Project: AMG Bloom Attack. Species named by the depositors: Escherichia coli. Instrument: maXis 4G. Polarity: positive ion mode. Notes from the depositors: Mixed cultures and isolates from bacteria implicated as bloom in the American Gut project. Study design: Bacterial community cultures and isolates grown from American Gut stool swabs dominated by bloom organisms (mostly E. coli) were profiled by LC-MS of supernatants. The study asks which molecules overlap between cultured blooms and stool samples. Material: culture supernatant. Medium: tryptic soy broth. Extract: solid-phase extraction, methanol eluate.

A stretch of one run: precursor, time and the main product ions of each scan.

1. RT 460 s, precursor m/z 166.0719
82.0574 5
84.0312 5
98.0353 3
107.0473 4
118.9339 5
120.0537 7
122.9515 5
124.0671 100
125.0542 17
135.9464 4
139.1001 5
141.0444 5
142.9441 8
148.0613 3
150.0341 4
166.0724 98

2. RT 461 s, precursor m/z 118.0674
76.9211 20
94.9277 17
112.9508 8
118.0681 100

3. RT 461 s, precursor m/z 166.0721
120.0611 6
124.0685 46
125.0657 7
137.0782 5
139.1011 8
149.0490 7
150.0085 4
166.0716 100

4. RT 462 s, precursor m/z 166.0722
84.0322 7
107.0447 5
110.0051 3
120.0619 4
123.0696 9
124.0231 7
124.0674 94
125.0582 5
126.0721 5
137.0876 4
148.0663 22
149.0574 3
150.0457 4
152.9317 3
162.9596 5
166.0712 100

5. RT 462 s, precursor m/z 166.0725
81.0284 3
83.0471 7
106.9935 4
107.0437 5
120.0571 5
122.0644 6
124.0682 100
125.0525 16
148.0658 3
166.0719 92

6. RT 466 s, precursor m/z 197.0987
98.0430 6
135.0696 8
139.0458 9
140.0233 7
142.0497 7
142.0833 10
155.0922 10
169.1118 6
179.0644 14
197.1016 100

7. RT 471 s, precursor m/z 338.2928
85.0896 7
93.0604 9
95.0745 7
102.0524 8
107.0705 7
113.0832 8
121.0607 12
125.0759 12
149.1184 8
170.1357 8
184.1353 8
184.8678 7
195.1836 6
211.1208 9
215.1702 7
219.1771 7
240.1842 7
240.1969 8
271.0729 6
303.2562 10
321.2704 19
338.2966 100

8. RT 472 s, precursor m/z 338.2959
83.0725 7
85.0896 7
95.0723 7
97.0833 15
100.0626 18
111.0285 9
111.0653 27
114.0752 18
121.0886 7
125.1184 10
128.0897 7
142.1015 10
185.1066 9
205.1684 7
213.0814 8
248.8451 8
254.2093 7
265.2361 8
303.2665 22
321.2733 15
336.1002 9
338.2952 100

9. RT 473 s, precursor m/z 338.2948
81.0580 15
82.9288 10
83.0754 17
85.0983 10
100.0617 26
128.0950 16
135.0962 14
140.9822 10
164.9090 9
165.1402 10
185.1526 14
198.1616 10
225.0375 13
240.1969 9
254.2126 14
257.1085 10
268.2404 18
269.1088 9
277.0632 10
296.2622 10
321.2708 38
338.2905 100

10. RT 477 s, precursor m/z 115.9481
74.9153 6
74.9287 36
92.9358 23
93.9343 15
109.9468 12
115.9476 100

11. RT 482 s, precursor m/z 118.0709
75.0457 5
76.9240 7
94.9293 8
106.0057 5
114.9652 4
118.0708 100

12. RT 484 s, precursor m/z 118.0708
77.9230 7
94.9310 11
96.9464 5
105.0600 9
118.0706 100

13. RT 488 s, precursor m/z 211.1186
98.0348 7
105.0401 7
114.0755 10
117.0524 7
140.0955 5
151.0380 9
155.1339 10
168.0556 4
185.1406 10
211.1188 100

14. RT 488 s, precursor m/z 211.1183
80.9391 8
83.0765 10
86.0870 15
98.0437 6
108.0315 8
127.0642 7
128.0350 8
139.0846 8
140.0711 8
150.0144 7
150.0471 8
151.9160 6
167.0616 6
167.1294 8
168.0584 6
170.1700 15
195.0060 8
195.0687 10
211.1200 100

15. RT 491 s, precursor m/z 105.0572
79.0442 7
103.0437 12
105.0571 100

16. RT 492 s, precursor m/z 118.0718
76.9232 12
94.9335 10
99.9410 5
100.1007 4
118.0709 100

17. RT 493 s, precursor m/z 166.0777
84.0336 2
105.0562 3
107.0416 2
110.0572 3
120.0591 4
121.0572 3
122.0708 3
123.0644 3
124.0721 56
125.0646 21
138.0783 2
139.0697 3
148.0652 2
149.0736 2
166.0776 100

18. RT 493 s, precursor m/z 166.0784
111.0806 3
120.0707 4
123.0666 3
123.9838 3
124.0715 100
125.0257 2
125.0555 8
125.0700 10
126.0596 3
137.0943 4
139.0820 5
139.1102 3
139.9604 3
147.0481 4
148.0479 4
148.0725 10
149.0683 4
166.0800 88

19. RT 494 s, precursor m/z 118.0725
75.0455 9
76.9249 16
94.9347 9
96.9302 6
96.9977 14
118.0722 100

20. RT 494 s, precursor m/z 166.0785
80.9372 3
83.0505 7
84.0340 3
107.0514 5
108.0528 4
120.0707 6
122.0642 7
123.0806 3
124.0723 83
125.0679 11
138.0895 5
150.0659 4
166.0787 100

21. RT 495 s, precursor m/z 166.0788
80.9383 3
84.0341 3
84.0668 4
106.0581 3
108.0251 2
110.0486 3
110.0659 5
122.0826 4
124.0723 63
125.0602 4
136.9574 3
137.0840 3
148.0702 11
149.0821 4
150.0488 4
166.0802 100

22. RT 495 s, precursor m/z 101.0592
89.4906 6
92.1448 7
97.9940 16
98.4972 12
101.0599 100

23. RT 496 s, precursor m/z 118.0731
94.9344 10
118.0717 100

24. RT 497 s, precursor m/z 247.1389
80.9372 10
85.0559 12
107.0506 19
118.9547 8
124.0476 23
124.0737 100
125.0763 29
129.0841 9
137.9492 10
146.0589 7
148.0566 15
148.0733 20
161.0767 8
174.0319 10
175.0592 5
177.0548 7
184.8583 10
188.0626 8
204.9669 8
207.1210 8
247.1415 25

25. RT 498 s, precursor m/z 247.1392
80.9341 13
124.0738 100
125.0753 4
147.9379 5
148.0897 4
152.0475 4
162.8846 7
165.0777 11
165.1016 9
173.0897 3
175.0433 4
188.0932 3
189.0953 4
190.1090 3
191.9416 4
204.0789 4
206.1203 6
232.0548 5
232.8321 3
233.0954 4
235.8639 3
247.1412 7

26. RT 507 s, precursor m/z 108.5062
99.5004 100
106.0012 22
108.5080 59

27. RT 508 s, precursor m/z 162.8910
83.0532 46
93.9490 35
105.0576 35
107.0500 100
114.9566 70
124.0899 63
132.0620 24
134.9389 57
135.9739 52
137.0955 76
145.0676 61
147.0740 61
150.9408 59

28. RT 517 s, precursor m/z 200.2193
80.9383 12
95.0558 8
114.9727 5
133.9622 4
139.0330 6
140.0193 5
140.1405 5
141.0144 3
175.1095 6
177.9378 6
200.2199 100

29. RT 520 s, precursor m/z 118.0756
76.9186 15
94.9349 9
104.9314 11
118.0753 100

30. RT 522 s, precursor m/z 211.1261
94.0614 12
97.0551 11
98.0515 5
145.0601 12
153.0895 10
168.0630 11
169.0849 10
170.1700 15
211.1279 100

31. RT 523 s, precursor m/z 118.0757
76.3599 4
118.0757 100

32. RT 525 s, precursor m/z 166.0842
80.9422 7
83.0534 10
84.0362 4
99.0462 2
107.0534 5
123.0536 2
123.0801 2
124.0765 100
125.0735 12
132.0706 2
148.0709 6
149.0656 8
166.0858 73

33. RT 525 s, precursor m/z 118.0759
78.9205 6
80.9329 9
93.9509 8
94.9401 11
115.9542 6
118.0753 100

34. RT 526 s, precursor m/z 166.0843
80.9404 2
81.0357 3
84.0360 6
97.0684 3
107.0513 5
108.0348 3
108.0720 2
120.0718 9
123.0809 8
124.0400 2
124.0767 66
125.0638 12
125.0746 14
136.0556 2
138.1181 3
148.0731 5
149.0536 5
166.0838 100

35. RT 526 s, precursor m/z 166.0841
80.9397 2
82.9416 4
83.0544 2
95.0542 3
107.0523 3
107.9479 2
109.0696 7
112.0491 2
120.0608 3
122.0787 3
123.0639 3
124.0772 77
125.0715 14
126.0421 6
135.9508 3
148.0749 12
149.0610 4
149.0965 2
157.0451 4
166.0840 100

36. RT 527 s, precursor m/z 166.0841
80.9413 3
82.0446 3
82.9405 2
107.0486 4
121.0659 3
122.0574 3
124.0758 97
125.0565 6
125.0755 20
125.9586 2
126.0426 3
126.0745 3
137.0712 3
137.0941 3
145.0828 2
148.0721 11
149.0774 3
166.0855 100

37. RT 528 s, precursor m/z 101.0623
97.9990 5
101.0619 100

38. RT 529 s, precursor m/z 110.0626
82.0697 5
86.9997 7
87.9956 11
94.0091 4
95.0281 6
97.0017 37
97.9997 6
106.0051 15
107.0033 12
110.0615 100

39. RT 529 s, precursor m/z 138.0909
80.9391 7
109.0662 9
110.0576 13
115.9497 8
121.0665 40
122.0603 26
122.0857 9
135.9669 11
138.0880 100

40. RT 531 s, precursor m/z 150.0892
109.0674 8
110.0530 9
110.0725 5
116.9644 8
121.0502 7
126.9549 8
134.0578 9
139.8563 7
150.0908 100

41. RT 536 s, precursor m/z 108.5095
92.0427 93
108.5116 100

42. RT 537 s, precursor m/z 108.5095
99.5072 100

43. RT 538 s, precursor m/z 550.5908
80.9410 1
90.9684 1
133.0514 1
162.0414 1
175.0220 1
195.0492 1
238.0483 1
283.1789 1
284.8193 1
296.2906 1
297.3208 1
298.2976 1
298.3275 12
299.3303 3
299.8901 1
382.0708 1
483.2694 1
515.3834 1
524.6577 1
550.5900 100

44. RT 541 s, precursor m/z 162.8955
83.0541 65
96.0622 85
106.0613 100
107.0546 35
116.9267 30
120.9368 62
121.0580 57
123.0928 50
124.0780 78
131.0529 42
132.9550 80
133.9652 52
136.0910 55
138.0697 52
144.0635 57
148.0801 45

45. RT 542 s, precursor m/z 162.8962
80.0419 100
116.9644 51
117.9481 33
120.9796 56
123.0820 56
124.0646 60
130.0082 67
133.9611 98
147.0680 74
148.0763 42
153.9909 49
162.8982 33

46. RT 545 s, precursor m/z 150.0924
80.9321 9
80.9426 15
81.0338 11
84.0398 7
96.0392 9
108.8968 9
110.0783 10
116.9600 8
122.0745 12
137.0967 9
150.0936 100

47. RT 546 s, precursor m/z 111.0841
76.9299 6
78.9932 4
87.9983 8
97.0038 55
97.0268 4
97.1048 3
97.9981 6
99.0025 10
106.0084 49
107.0057 6
109.0128 5
111.0834 100

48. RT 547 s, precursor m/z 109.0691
79.9954 6
88.0037 9
93.0356 4
106.0087 5
109.0683 100

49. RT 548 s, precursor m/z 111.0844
87.9978 26
93.0386 9
97.0019 13
98.0008 13
106.0078 43
107.0065 9
109.0102 6
111.0842 100

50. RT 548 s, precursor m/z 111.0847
79.9937 7
87.9985 30
97.0014 43
106.0087 30
107.0034 5
107.9971 6
111.0842 100

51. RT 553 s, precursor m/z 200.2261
80.9456 5
114.0962 11
148.0744 7
153.0441 8
167.0964 6
185.0689 10
185.0984 7
198.1785 7
200.2300 100

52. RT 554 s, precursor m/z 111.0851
87.9991 8
94.0633 3
97.0035 39
98.0018 7
101.0007 4
106.0085 20
107.0051 3
109.0144 4
111.0850 100

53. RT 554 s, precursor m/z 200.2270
80.9398 10
82.9388 7
111.0520 9
141.0928 8
147.0860 6
157.0621 8
159.0453 12
167.9726 9
197.9801 11
200.2275 100

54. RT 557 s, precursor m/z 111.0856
88.0006 13
88.9933 7
97.0041 41
98.0029 9
106.0093 17
111.0847 100

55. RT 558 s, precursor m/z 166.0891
83.0560 4
84.0393 4
97.0725 3
98.0714 3
107.0532 3
107.0742 3
124.0795 100
124.9758 4
125.0764 6
126.0678 4
148.0817 3
149.0764 9
150.0948 2
166.0885 96

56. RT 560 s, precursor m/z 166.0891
81.0371 2
83.0517 5
84.0395 9
86.0494 2
96.0377 3
97.0715 3
102.0851 3
107.0545 8
107.9612 2
120.0879 2
123.0847 5
124.0795 70
125.0787 15
126.0956 2
148.0799 3
149.0792 3
150.0544 3
151.0379 2
166.0890 100

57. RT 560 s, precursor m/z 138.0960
80.9441 13
108.0618 10
121.0702 21
122.0376 9
123.0706 12
138.0939 100

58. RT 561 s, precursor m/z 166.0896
83.0549 8
84.0513 3
108.0471 4
121.0725 9
122.0774 6
123.0745 5
124.0534 7
124.0792 100
124.1581 2
125.0780 18
139.9761 3
148.0813 3
166.0888 100

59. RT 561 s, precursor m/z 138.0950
79.0481 5
95.0650 7
119.0756 6
138.0952 100

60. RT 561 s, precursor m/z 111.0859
87.9836 2
97.0069 29
102.9498 3
106.0105 23
107.0077 3
107.9711 4
111.0860 100
